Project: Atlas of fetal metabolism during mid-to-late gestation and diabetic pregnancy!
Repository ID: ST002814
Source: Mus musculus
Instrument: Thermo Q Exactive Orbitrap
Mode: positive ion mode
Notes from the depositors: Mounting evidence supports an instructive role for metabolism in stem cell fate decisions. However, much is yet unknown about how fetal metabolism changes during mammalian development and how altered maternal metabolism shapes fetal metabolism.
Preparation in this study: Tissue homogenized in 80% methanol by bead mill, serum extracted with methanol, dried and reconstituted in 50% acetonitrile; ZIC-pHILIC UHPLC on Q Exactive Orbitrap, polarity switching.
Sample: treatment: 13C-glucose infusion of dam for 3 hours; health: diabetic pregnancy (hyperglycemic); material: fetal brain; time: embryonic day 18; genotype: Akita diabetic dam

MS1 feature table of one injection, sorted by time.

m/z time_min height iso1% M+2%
84.045 7.39 2.3e5 - -
127.019 7.39 2.1e5 - -
355.109 7.39 1.1e5 - -
250.993 7.39 1.0e5 - -
258.075 7.44 2.3e5 - -
598.098 7.44 1.7e5 - -
479.139 7.44 1.1e5 - -
789.128 7.49 2.6e5 - -
132.010 7.49 1.8e5 - -
189.123 7.49 1.1e5 - -
110.007 7.49 8.9e4 - -
123.056 7.54 2.2e5 - -
647.133 7.54 1.5e5 - -
186.106 7.54 1.5e5 - -
136.061 7.54 1.4e5 - -
772.147 7.54 1.1e5 - -
367.149 7.54 9.7e4 - -
73.790 7.54 8.4e4 - -
152.093 7.59 1.9e5 - -
358.163 7.59 1.8e5 - -
177.039 7.59 1.2e5 - -
169.058 7.59 1.2e5 - -
192.050 7.59 1.0e5 - -
473.119 7.64 2.5e5 - -
110.072 7.64 2.3e5 - -
107.080 7.64 2.0e5 - -
130.067 7.64 1.5e5 - -
161.128 7.64 1.3e5 - -
171.076 7.64 9.6e4 - -
433.105 7.69 1.8e5 - -
230.140 7.69 6.6e4 - -
361.182 7.69 6.1e4 - -
172.133 7.69 5.3e4 - -
250.139 7.74 1.8e5 29 -
229.085 7.74 1.6e5 - -
104.080 7.74 8.1e4 - -
212.130 7.74 6.4e4 - -
87.023 7.74 5.3e4 - -
266.123 7.79 1.5e5 - -
342.201 7.79 7.9e4 - -
227.113 7.79 7.1e4 - -
273.074 7.79 7.0e4 - -
128.071 7.79 6.7e4 - -
212.062 7.79 5.0e4 - -
486.280 7.79 4.4e4 - -
293.134 7.84 2.3e5 - -
330.072 7.84 1.5e5 - -
523.146 7.84 1.4e5 - -
615.174 7.84 9.2e4 - -
209.140 7.84 7.7e4 - -
86.082 7.84 7.1e4 - -
87.066 7.84 6.7e4 - -
270.064 7.84 6.4e4 - -
297.147 7.84 6.3e4 - -
179.048 7.84 6.2e4 - -
267.126 7.84 4.8e4 - -
80.050 7.84 4.6e4 - -
104.066 7.89 2.4e5 - -
104.078 7.89 2.1e5 - -
291.084 7.89 1.8e5 22 -
319.126 7.89 1.6e5 - -
391.137 7.89 1.4e5 - -
431.119 7.89 1.2e5 - -
513.138 7.89 8.2e4 - -
89.071 7.89 5.5e4 - -
146.165 7.89 4.7e4 - -
330.141 7.89 4.7e4 - -
135.102 7.89 4.5e4 - -
104.065 7.93 2.1e5 - -
198.052 7.93 1.9e5 - -
105.045 7.93 1.2e5 - -
104.076 7.93 1.1e5 - -
238.045 7.93 7.8e4 - -
87.023 7.93 7.3e4 - -
293.091 7.93 6.3e4 - -
86.040 7.93 6.1e4 - -
71.072 7.93 3.3e4 - -
184.051 7.98 2.5e5 - -
287.136 7.98 2.5e5 - -
98.984 7.98 2.2e5 - -
471.140 7.98 2.0e5 33 -
148.011 7.98 1.7e5 - -
148.054 7.98 1.5e5 - -
477.160 7.98 7.9e4 - -
150.019 7.98 6.0e4 - -
148.036 7.98 5.5e4 - -
435.127 7.98 5.2e4 - -
149.016 7.98 4.6e4 - -
339.107 8.03 2.1e5 - -
156.042 8.03 1.9e5 - -
550.204 8.03 1.7e5 - -
203.114 8.03 1.4e5 - -
107.053 8.03 1.2e5 - -
421.110 8.03 1.0e5 - -
353.108 8.03 9.7e4 - -
80.973 8.03 9.7e4 - -
175.071 8.03 8.5e4 - -
425.043 8.03 6.0e4 - -
151.067 8.03 5.1e4 - -
85.048 8.03 3.9e4 - -
148.041 8.08 1.8e5 - -
339.142 8.08 1.5e5 - -
367.326 8.08 1.4e5 - -
367.063 8.08 9.3e4 - -
175.108 8.08 8.4e4 - -
71.073 8.08 7.4e4 - -
420.318 8.08 6.8e4 - -
149.112 8.08 6.7e4 - -
98.982 8.08 5.6e4 - -
103.059 8.08 5.5e4 - -
150.075 8.08 5.3e4 - -
91.784 8.08 5.0e4 - -
104.107 8.08 5.0e4 - -
331.068 8.08 3.4e4 - -
184.057 8.13 2.6e5 - -
184.034 8.13 1.5e5 - -
389.121 8.13 1.5e5 - -
582.210 8.13 1.4e5 - -
222.029 8.13 1.3e5 - -
336.139 8.13 1.3e5 - -
176.166 8.13 7.5e4 - -
183.941 8.13 7.2e4 - -
359.147 8.13 7.0e4 - -
148.013 8.19 1.9e5 - -
176.078 8.19 1.1e5 - -
246.079 8.19 1.1e5 - -
274.068 8.19 1.0e5 - -
384.114 8.19 9.6e4 - -
351.198 8.19 9.0e4 - -
263.049 8.19 7.9e4 - -
345.105 8.19 6.9e4 - -
351.109 8.19 6.0e4 - -
134.086 8.19 3.9e4 - -
279.118 8.24 2.6e5 - -
116.034 8.24 1.8e5 - -
116.071 8.24 1.6e5 - -
88.040 8.24 1.6e5 - -
198.084 8.24 1.3e5 - -
359.121 8.24 1.2e5 - -
177.100 8.24 8.8e4 - -
329.148 8.24 8.6e4 - -
144.065 8.24 7.7e4 - -
113.071 8.24 6.8e4 - -
134.004 8.24 6.7e4 - -
118.028 8.24 6.0e4 - -
387.190 8.24 5.9e4 - -
119.090 8.24 5.1e4 - -
323.108 8.24 4.7e4 - -
118.047 8.24 4.2e4 - -
70.065 8.24 2.2e4 - -
428.178 8.29 1.1e5 - -
137.055 8.29 1.0e5 - -
177.052 8.29 6.5e4 - -
214.011 8.29 5.9e4 - -
176.129 8.29 5.3e4 - -
251.087 8.29 5.2e4 - -
320.073 8.29 4.3e4 - -
511.096 8.34 1.8e5 - -
302.063 8.34 1.7e5 - -
378.070 8.34 1.5e5 - -
275.052 8.34 1.1e5 - -
245.562 8.34 9.3e4 - -
88.113 8.34 8.8e4 - -
560.078 8.34 8.2e4 - -
270.100 8.34 7.6e4 - -
221.113 8.34 7.2e4 - -
238.092 8.34 5.8e4 - -
271.103 8.34 5.3e4 - -
207.097 8.34 4.5e4 - -
328.125 8.34 4.4e4 - -
208.027 8.34 4.2e4 - -
349.117 8.34 4.0e4 - -
106.087 8.34 3.3e4 - -
160.097 8.34 3.2e4 - -
360.060 8.34 2.8e4 - -
115.070 8.34 2.4e4 - -
309.137 8.34 2.0e4 - -
184.049 8.39 2.6e5 - -
282.118 8.39 2.0e5 - -
148.080 8.39 1.8e5 - -
134.081 8.39 1.7e5 - -
190.047 8.39 1.7e5 - -
356.086 8.39 1.6e5 15 -
195.003 8.39 1.2e5 - -
112.051 8.39 1.0e5 - -
187.019 8.39 9.8e4 - -
306.058 8.39 9.6e4 - -
365.105 8.39 6.1e4 - -
284.052 8.39 5.0e4 - -
164.055 8.39 3.7e4 - -
150.086 8.39 3.4e4 - -
306.093 8.39 3.1e4 - -
345.140 8.39 2.6e4 - -
310.113 8.45 2.2e5 15 -
190.107 8.45 1.9e5 11 -
172.072 8.45 1.1e5 - -
431.072 8.45 9.5e4 - -
340.027 8.45 6.0e4 - -
700.149 8.45 5.8e4 - -
257.149 8.45 2.9e4 - -
142.086 8.45 2.7e4 - -
263.087 8.45 2.6e4 - -
292.102 8.45 2.5e4 - -
249.063 8.45 2.3e4 - -
162.087 8.45 2.0e4 - -
178.035 8.45 2.0e4 - -
395.108 8.50 2.6e5 9 -
127.106 8.50 1.6e5 - -
342.069 8.50 1.2e5 - -
205.082 8.50 1.1e5 - -
611.099 8.50 9.1e4 40 -
384.056 8.50 9.0e4 - -
212.075 8.50 8.4e4 - -
519.126 8.50 6.7e4 - -
212.054 8.50 5.9e4 - -
212.138 8.50 4.4e4 - -
445.060 8.50 4.1e4 - -
332.156 8.50 3.0e4 - -
210.061 8.50 2.9e4 - -
213.131 8.50 1.4e4 - -
204.086 8.55 2.6e5 13 -
491.032 8.55 1.2e5 23 -
234.025 8.55 1.2e5 - -
819.123 8.55 1.1e5 - -
290.020 8.55 1.1e5 - -
450.018 8.55 9.8e4 - -
180.087 8.55 9.6e4 - -
213.040 8.55 8.7e4 - -
400.243 8.55 8.0e4 - -
855.064 8.55 7.8e4 - -
536.078 8.55 6.1e4 - -
639.123 8.55 6.1e4 - -
260.053 8.55 6.0e4 - -
216.014 8.55 5.0e4 - -
315.106 8.55 4.9e4 - -
506.013 8.55 3.9e4 - -
279.686 8.55 3.8e4 - -
630.070 8.55 3.8e4 - -
442.185 8.55 3.5e4 - -
468.015 8.55 3.1e4 - -
192.050 8.55 2.7e4 - -
450.004 8.55 2.5e4 - -
230.095 8.55 2.4e4 - -
288.118 8.55 2.4e4 - -
427.805 8.55 2.3e4 - -
280.102 8.55 2.3e4 - -
318.129 8.55 2.3e4 - -
176.066 8.55 2.1e4 - -
561.196 8.55 2.1e4 - -
213.016 8.55 1.9e4 - -
283.282 8.55 1.9e4 - -
168.065 8.55 1.8e4 - -
311.090 8.55 1.8e4 - -
212.060 8.61 1.8e5 8 -
615.153 8.61 1.5e5 30 -
212.178 8.61 1.4e5 - -
146.027 8.61 1.3e5 - -
212.008 8.61 1.2e5 - -
255.064 8.61 6.5e4 - -
212.081 8.61 6.3e4 - -
175.082 8.61 6.2e4 - -
212.115 8.61 4.0e4 - -
171.005 8.61 3.9e4 - -
427.936 8.61 3.1e4 - -
257.042 8.61 3.1e4 - -
138.055 8.61 2.9e4 - -
614.107 8.61 2.6e4 - -
193.133 8.61 2.0e4 - -
319.124 8.61 2.0e4 - -
188.032 8.61 1.8e4 - -
262.103 8.66 1.3e5 17 -
749.107 8.66 1.1e5 - -
235.092 8.66 5.6e4 - -
127.100 8.66 5.1e4 - -
126.141 8.66 4.4e4 - -
277.139 8.66 2.7e4 - -
126.107 8.66 2.6e4 - -
323.181 8.66 2.6e4 - -
347.167 8.66 2.5e4 - -
187.071 8.66 2.1e4 - -
89.071 8.66 1.8e4 - -
191.139 8.66 1.7e4 - -
434.334 8.66 1.2e4 - -
494.080 8.71 1.5e5 - -
710.073 8.71 1.5e5 - -
212.014 8.71 1.4e5 - -
142.046 8.71 1.2e5 - -
635.099 8.71 8.9e4 - -
851.093 8.71 7.6e4 - -
890.125 8.71 4.5e4 - -
126.065 8.71 4.1e4 - -
422.224 8.71 3.0e4 - -
469.105 8.71 2.9e4 - -
432.237 8.71 2.0e4 - -
136.097 8.71 1.8e4 - -
150.112 8.71 1.8e4 - -
144.102 8.71 1.5e4 - -
142.021 8.76 1.8e5 - -
241.048 8.76 1.6e5 - -
220.003 8.76 1.5e5 - -
305.027 8.76 1.4e5 - -
446.046 8.76 1.0e5 - -
156.025 8.76 4.9e4 - -
156.055 8.76 4.8e4 - -
310.168 8.76 3.5e4 - -
125.071 8.76 3.2e4 - -
156.070 8.76 3.2e4 - -
382.067 8.76 3.2e4 - -
142.036 8.76 3.1e4 - -
245.089 8.76 3.0e4 - -
327.008 8.76 2.4e4 - -
523.086 8.76 2.4e4 - -
449.109 8.76 2.4e4 - -
312.131 8.76 2.3e4 - -
462.011 8.76 2.0e4 - -
261.155 8.76 1.9e4 - -
164.008 8.81 2.7e5 - -
349.054 8.81 1.8e5 10 -
847.120 8.81 1.4e5 - -
635.592 8.81 8.9e4 - -
776.611 8.81 8.5e4 - -
466.020 8.81 8.3e4 - -
143.023 8.81 7.8e4 - -
646.582 8.81 6.1e4 - -
146.165 8.81 5.3e4 - -
587.065 8.81 4.8e4 - -
607.039 8.81 4.1e4 - -
137.046 8.81 3.9e4 - -
246.049 8.81 3.2e4 - -
205.022 8.81 3.2e4 - -
382.134 8.81 2.9e4 - -
446.033 8.81 2.5e4 - -
431.091 8.81 2.5e4 - -
311.171 8.81 2.5e4 - -
262.026 8.81 2.3e4 - -
289.161 8.81 1.8e4 - -
280.263 8.81 1.5e4 - -
142.044 8.87 2.7e5 - -
142.009 8.87 1.6e5 - -
250.051 8.87 1.0e5 - -
343.012 8.87 8.6e4 - -
232.140 8.87 8.0e4 - -
494.132 8.87 7.3e4 - -
319.161 8.87 6.6e4 - -
576.073 8.87 5.8e4 - -
156.097 8.87 5.5e4 - -
157.074 8.87 4.8e4 - -
490.073 8.87 4.7e4 - -
205.035 8.87 3.8e4 - -
204.134 8.87 3.5e4 - -
156.083 8.87 3.3e4 - -
631.092 8.87 2.7e4 - -
179.982 8.87 2.5e4 - -
382.200 8.87 2.3e4 - -
261.108 8.87 2.0e4 - -
262.150 8.87 1.3e4 - -
219.134 8.92 9.8e4 - -
233.149 8.92 7.7e4 - -
247.140 8.92 7.5e4 - -
277.096 8.92 6.6e4 28 -
519.178 8.92 5.6e4 - -
290.145 8.92 5.4e4 - -
262.139 8.92 5.1e4 - -
295.149 8.92 4.5e4 - -
142.038 8.92 4.4e4 - -
409.121 8.92 3.6e4 - -
304.161 8.92 3.6e4 - -
364.093 8.92 3.0e4 - -
291.112 8.92 2.4e4 - -
823.761 8.92 2.4e4 - -
559.157 8.92 2.2e4 - -
284.042 8.92 1.9e4 - -
787.212 8.92 1.8e4 - -
335.103 8.92 1.5e4 - -
312.175 8.92 1.5e4 - -
221.076 8.97 1.9e5 - -
142.071 8.97 1.8e5 - -
141.980 8.97 1.6e5 - -
522.202 8.97 1.3e5 24 -
663.060 8.97 9.7e4 - -
271.105 8.97 8.8e4 - -
209.059 8.97 5.6e4 - -
465.077 8.97 5.5e4 - -
202.974 8.97 5.0e4 - -
545.986 8.97 4.4e4 - -
305.108 8.97 4.1e4 - -
261.120 8.97 4.0e4 - -
156.128 8.97 3.9e4 - -
380.157 8.97 3.3e4 - -
308.235 8.97 3.1e4 - -
308.030 8.97 3.1e4 - -
171.087 8.97 2.3e4 - -
190.118 8.97 2.3e4 - -
307.944 8.97 2.1e4 - -
134.027 8.97 2.1e4 - -
217.082 8.97 2.0e4 - -
823.595 8.97 1.7e4 - -
248.087 9.02 1.5e5 - -
335.073 9.02 1.2e5 - -
706.368 9.02 9.3e4 - -
